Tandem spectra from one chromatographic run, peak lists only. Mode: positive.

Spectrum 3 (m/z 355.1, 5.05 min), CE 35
Ion m/z = 261.0, 267.0, 269.0, 284.3, 285.0, 296.8, 310.9, 311.9, 314.0, 316.8, 318.9, 335.0, 336.9, 337.9, 339.0, 354.7
I(rel) = 2, 100, 2, 3, 11, 1, 2, 1, 1, 1, 2, 3, 43, 4, 5, 7

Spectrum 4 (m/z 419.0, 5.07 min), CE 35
Ion m/z = 283.1, 324.9, 328.9, 330.2, 344.7, 346.2, 349.1, 372.9, 373.9, 375.0, 377.0, 382.6, 393.0, 398.9, 400.9, 401.9, 403.0, 419.0
I(rel) = 2, 5, 1, 3, 1, 1, 1, 3, 1, 1, 2, 7, 1, 2, 100, 7, 14, 5

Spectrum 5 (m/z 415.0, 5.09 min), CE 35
Ion m/z = 279.0, 288.9, 320.9, 326.9, 344.8, 353.2, 359.0, 361.0, 368.9, 370.8, 371.7, 373.9, 377.1, 378.9, 379.9, 386.2, 387.0, 394.9, 396.9, 398.0, 399.1, 414.9
I(rel) = 2, 1, 4, 81, 11, 2, 2, 1, 2, 4, 1, 4, 2, 9, 1, 1, 1, 5, 100, 7, 3, 6

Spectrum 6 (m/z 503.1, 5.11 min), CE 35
Ion m/z = 281.2, 298.1, 341.1, 364.7, 389.0, 409.0, 415.0, 418.9, 439.2, 447.9, 456.9, 459.0, 459.7, 460.5, 461.8, 466.7, 469.1, 474.8, 483.0, 484.8, 485.8, 501.1
I(rel) = 22, 5, 3, 3, 6, 11, 6, 3, 4, 4, 7, 10, 7, 3, 3, 26, 3, 4, 7, 100, 12, 4

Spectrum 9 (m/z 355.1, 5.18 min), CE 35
Ion m/z = 261.0, 267.0, 268.9, 284.4, 285.0, 297.1, 310.8, 317.9, 318.9, 327.0, 334.9, 336.9, 338.0, 339.2, 354.8
I(rel) = 2, 100, 1, 3, 8, 1, 2, 1, 2, 2, 1, 50, 4, 6, 6

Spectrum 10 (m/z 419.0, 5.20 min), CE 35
Ion m/z = 325.0, 328.9, 330.1, 331.1, 337.0, 350.4, 356.9, 373.0, 374.9, 377.7, 382.7, 390.3, 391.1, 395.4, 399.0, 400.9, 401.9, 402.9, 417.0, 418.9
I(rel) = 4, 3, 2, 2, 1, 2, 2, 3, 5, 1, 4, 1, 1, 1, 4, 100, 6, 10, 1, 5

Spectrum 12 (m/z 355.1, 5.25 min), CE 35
Ion m/z = 260.8, 267.0, 268.9, 275.0, 284.9, 311.1, 311.8, 319.0, 326.8, 333.3, 335.0, 336.8, 337.9, 339.1, 355.0
I(rel) = 1, 100, 2, 1, 17, 2, 2, 2, 1, 1, 2, 42, 3, 4, 6

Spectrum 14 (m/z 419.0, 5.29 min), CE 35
Ion m/z = 272.9, 325.0, 330.0, 331.0, 360.9, 372.9, 375.0, 380.9, 382.9, 391.0, 392.9, 398.9, 400.9, 401.9, 403.0, 418.9
I(rel) = 1, 2, 5, 1, 1, 2, 5, 2, 5, 2, 1, 4, 100, 5, 9, 8

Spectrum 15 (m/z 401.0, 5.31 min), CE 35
Ion m/z = 304.8, 306.9, 321.0, 342.8, 343.9, 354.8, 356.9, 358.1, 359.0, 359.9, 363.0, 364.8, 370.8, 372.6, 381.0, 382.2, 382.9, 383.9, 385.0, 386.1, 387.1, 400.8
I(rel) = 2, 4, 2, 2, 2, 3, 6, 1, 4, 3, 3, 3, 2, 2, 4, 16, 83, 10, 100, 35, 3, 8

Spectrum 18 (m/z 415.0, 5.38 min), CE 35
Ion m/z = 320.8, 327.0, 336.1, 344.8, 352.0, 355.2, 356.9, 368.6, 370.9, 372.0, 374.0, 377.0, 378.8, 379.7, 386.8, 388.8, 395.0, 396.8, 397.7, 399.0, 405.9, 414.9
I(rel) = 5, 93, 1, 8, 4, 5, 2, 2, 6, 1, 3, 3, 7, 1, 5, 1, 2, 100, 6, 9, 1, 17

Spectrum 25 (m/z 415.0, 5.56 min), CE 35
Ion m/z = 288.9, 301.1, 320.9, 327.0, 336.1, 338.9, 344.4, 347.0, 353.9, 356.8, 368.9, 370.8, 378.8, 385.1, 386.0, 388.0, 394.9, 396.8, 397.6, 398.9, 406.9, 414.7
I(rel) = 2, 1, 4, 100, 2, 3, 15, 2, 2, 3, 3, 3, 10, 1, 1, 1, 7, 94, 4, 7, 2, 14

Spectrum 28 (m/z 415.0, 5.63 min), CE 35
Ion m/z = 278.9, 320.9, 326.9, 328.7, 334.8, 343.2, 344.0, 344.8, 353.1, 368.9, 371.0, 371.9, 373.4, 374.0, 377.1, 378.8, 386.5, 394.9, 396.9, 397.8, 399.0, 415.0
I(rel) = 2, 2, 83, 2, 2, 2, 3, 9, 2, 5, 6, 3, 3, 1, 3, 7, 2, 5, 100, 5, 6, 10

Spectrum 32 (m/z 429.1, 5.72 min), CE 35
Ion m/z = 206.9, 334.8, 338.9, 341.0, 357.2, 358.1, 358.7, 374.2, 375.0, 383.0, 383.7, 384.9, 385.7, 388.0, 390.7, 392.2, 392.9, 400.7, 409.0, 410.9, 411.9, 428.9
I(rel) = 1, 1, 2, 74, 2, 3, 3, 4, 13, 3, 1, 5, 4, 5, 3, 2, 6, 3, 6, 100, 12, 14

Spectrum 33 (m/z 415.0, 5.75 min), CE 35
Ion m/z = 319.3, 321.1, 327.0, 338.4, 344.6, 346.9, 353.0, 356.9, 368.8, 370.8, 371.8, 373.8, 377.0, 378.8, 387.0, 389.2, 395.8, 396.9, 397.8, 399.1, 413.0, 414.8
I(rel) = 1, 1, 84, 1, 8, 1, 1, 2, 1, 9, 3, 3, 1, 7, 6, 1, 3, 100, 5, 7, 1, 15

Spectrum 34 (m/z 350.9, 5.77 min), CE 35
Ion m/z = 241.2, 256.9, 263.1, 271.2, 275.9, 294.3, 304.8, 307.0, 307.9, 308.9, 310.0, 312.8, 314.9, 322.9, 325.2, 327.7, 331.0, 332.8, 333.7, 336.9, 349.1, 351.0
I(rel) = 2, 3, 2, 3, 2, 1, 2, 8, 3, 5, 6, 1, 6, 8, 2, 1, 3, 100, 3, 2, 1, 13

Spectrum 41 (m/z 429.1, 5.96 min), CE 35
Ion m/z = 334.9, 341.1, 356.6, 358.2, 359.0, 367.2, 374.7, 383.0, 384.3, 385.1, 385.9, 386.7, 387.8, 392.0, 392.8, 394.5, 401.7, 402.8, 408.9, 410.9, 411.8, 428.7
I(rel) = 3, 85, 2, 5, 4, 2, 11, 2, 3, 2, 2, 2, 3, 2, 10, 2, 3, 2, 5, 100, 10, 15

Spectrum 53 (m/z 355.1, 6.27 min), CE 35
Ion m/z = 260.9, 267.0, 268.8, 284.9, 298.8, 310.1, 311.1, 313.0, 313.9, 319.1, 322.7, 328.3, 336.9, 337.8, 339.1, 354.8
I(rel) = 2, 100, 1, 14, 1, 3, 3, 1, 1, 1, 1, 1, 45, 3, 6, 6

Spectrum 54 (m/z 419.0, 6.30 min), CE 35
Ion m/z = 324.9, 329.1, 330.1, 331.0, 346.3, 363.3, 373.0, 374.9, 375.8, 381.2, 382.9, 391.0, 392.3, 398.9, 400.9, 401.9, 403.1, 418.8
I(rel) = 3, 4, 3, 2, 1, 1, 1, 4, 1, 1, 6, 3, 1, 2, 100, 8, 13, 6

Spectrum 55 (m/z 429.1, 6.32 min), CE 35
Ion m/z = 335.0, 341.0, 358.3, 359.0, 365.8, 370.8, 374.9, 382.9, 384.0, 384.9, 386.0, 388.0, 390.9, 392.8, 404.4, 408.3, 409.0, 410.8, 411.9, 413.2, 417.1, 428.9
I(rel) = 5, 73, 11, 3, 2, 3, 16, 3, 5, 6, 5, 2, 7, 11, 2, 2, 4, 100, 15, 2, 2, 8

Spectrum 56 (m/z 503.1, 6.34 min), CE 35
Ion m/z = 221.0, 281.2, 341.3, 415.0, 418.3, 441.0, 446.2, 448.8, 456.7, 458.0, 458.8, 459.7, 464.8, 466.7, 467.5, 474.8, 475.7, 482.8, 484.2, 484.9, 486.0, 502.7
I(rel) = 3, 19, 4, 8, 3, 4, 3, 3, 5, 4, 6, 4, 7, 15, 3, 4, 3, 7, 23, 100, 17, 15

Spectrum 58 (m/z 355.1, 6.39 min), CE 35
Ion m/z = 267.1, 269.0, 284.9, 311.0, 313.9, 317.0, 318.9, 326.7, 328.5, 335.0, 336.8, 337.9, 339.1, 355.1
I(rel) = 100, 2, 14, 3, 1, 1, 2, 2, 2, 1, 45, 4, 6, 4

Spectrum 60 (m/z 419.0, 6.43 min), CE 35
Ion m/z = 317.0, 324.8, 328.0, 329.0, 330.1, 332.8, 339.1, 359.1, 372.7, 374.2, 375.1, 375.8, 377.2, 378.0, 382.9, 390.9, 398.9, 400.2, 400.9, 401.8, 403.1, 419.1
I(rel) = 1, 2, 2, 3, 3, 1, 1, 2, 4, 1, 2, 2, 1, 4, 4, 2, 4, 3, 100, 5, 21, 4

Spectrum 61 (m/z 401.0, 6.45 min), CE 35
Ion m/z = 272.9, 286.9, 304.8, 307.0, 313.2, 355.1, 356.4, 357.1, 359.5, 365.0, 365.9, 372.7, 380.2, 381.2, 382.3, 382.9, 384.3, 385.0, 386.0, 387.1, 387.8, 400.9
I(rel) = 1, 2, 1, 4, 1, 2, 2, 5, 2, 2, 2, 2, 1, 2, 21, 77, 16, 100, 27, 3, 2, 9

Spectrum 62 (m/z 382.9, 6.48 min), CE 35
Ion m/z = 262.0, 288.9, 309.9, 310.9, 313.0, 315.2, 319.0, 321.2, 324.6, 330.8, 335.9, 338.8, 340.9, 342.0, 347.0, 348.0, 355.9, 363.0, 363.9, 364.9, 366.0, 383.0
I(rel) = 2, 4, 3, 2, 2, 2, 2, 2, 2, 2, 3, 5, 5, 5, 7, 4, 2, 9, 26, 100, 4, 19

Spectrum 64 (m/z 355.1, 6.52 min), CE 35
Ion m/z = 261.0, 267.1, 269.0, 284.8, 308.6, 310.0, 310.9, 316.8, 319.0, 326.9, 327.8, 335.0, 336.9, 337.9, 339.1, 354.9
I(rel) = 2, 100, 1, 14, 1, 1, 2, 1, 1, 2, 1, 2, 52, 5, 6, 7

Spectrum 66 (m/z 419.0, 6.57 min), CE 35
Ion m/z = 325.0, 329.1, 330.8, 333.8, 356.8, 361.0, 372.9, 374.9, 375.9, 382.9, 390.5, 399.1, 400.9, 401.9, 403.0, 418.8
I(rel) = 2, 2, 1, 1, 1, 1, 2, 3, 2, 4, 1, 2, 100, 4, 12, 4

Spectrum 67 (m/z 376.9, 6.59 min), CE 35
Ion m/z = 281.0, 283.0, 287.2, 298.9, 301.8, 323.0, 329.7, 330.8, 332.9, 333.9, 334.9, 335.9, 339.0, 340.9, 349.0, 350.0, 356.9, 358.0, 358.8, 359.9, 366.9, 376.9
I(rel) = 19, 5, 1, 5, 1, 2, 1, 2, 6, 2, 4, 3, 3, 4, 4, 2, 5, 11, 100, 4, 1, 13

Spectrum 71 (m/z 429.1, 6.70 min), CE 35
Ion m/z = 207.1, 293.1, 301.2, 318.4, 335.0, 341.0, 358.2, 367.3, 369.1, 375.0, 382.9, 384.9, 388.0, 390.4, 392.9, 400.8, 403.0, 409.1, 410.8, 411.6, 412.6, 428.8
I(rel) = 2, 3, 3, 2, 4, 100, 6, 2, 2, 20, 3, 3, 2, 4, 11, 2, 2, 4, 82, 14, 2, 5

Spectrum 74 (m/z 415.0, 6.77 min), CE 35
Ion m/z = 198.8, 258.9, 295.2, 327.0, 343.8, 344.7, 347.2, 352.4, 355.2, 370.9, 372.9, 374.0, 378.9, 385.1, 387.9, 392.0, 395.1, 396.9, 397.7, 398.8, 399.5, 414.8
I(rel) = 1, 1, 1, 100, 3, 9, 3, 1, 2, 3, 1, 2, 1, 1, 2, 1, 1, 43, 6, 4, 3, 5

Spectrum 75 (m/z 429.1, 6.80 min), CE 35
Ion m/z = 197.2, 270.0, 341.0, 350.6, 358.5, 370.9, 375.0, 385.0, 387.7, 391.1, 393.0, 400.9, 408.8, 410.8, 411.7, 429.1
I(rel) = 1, 1, 100, 2, 11, 1, 5, 2, 1, 1, 5, 1, 3, 30, 3, 2

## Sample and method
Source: Homo sapiens
Instrument: Thermo LTQ XL
Sample: treatment: exercise on treadmill; fraction: gel slice 7; material: sweat; method: gel loaded with 175ug_Peptide; chromatography: Reversed phase; Easy-Spray PepMap 50µm x 150µm, 100Å, 2µm
Study: The in-gel proteomic characterization of exercise-induced sweat - (part III)
Accession: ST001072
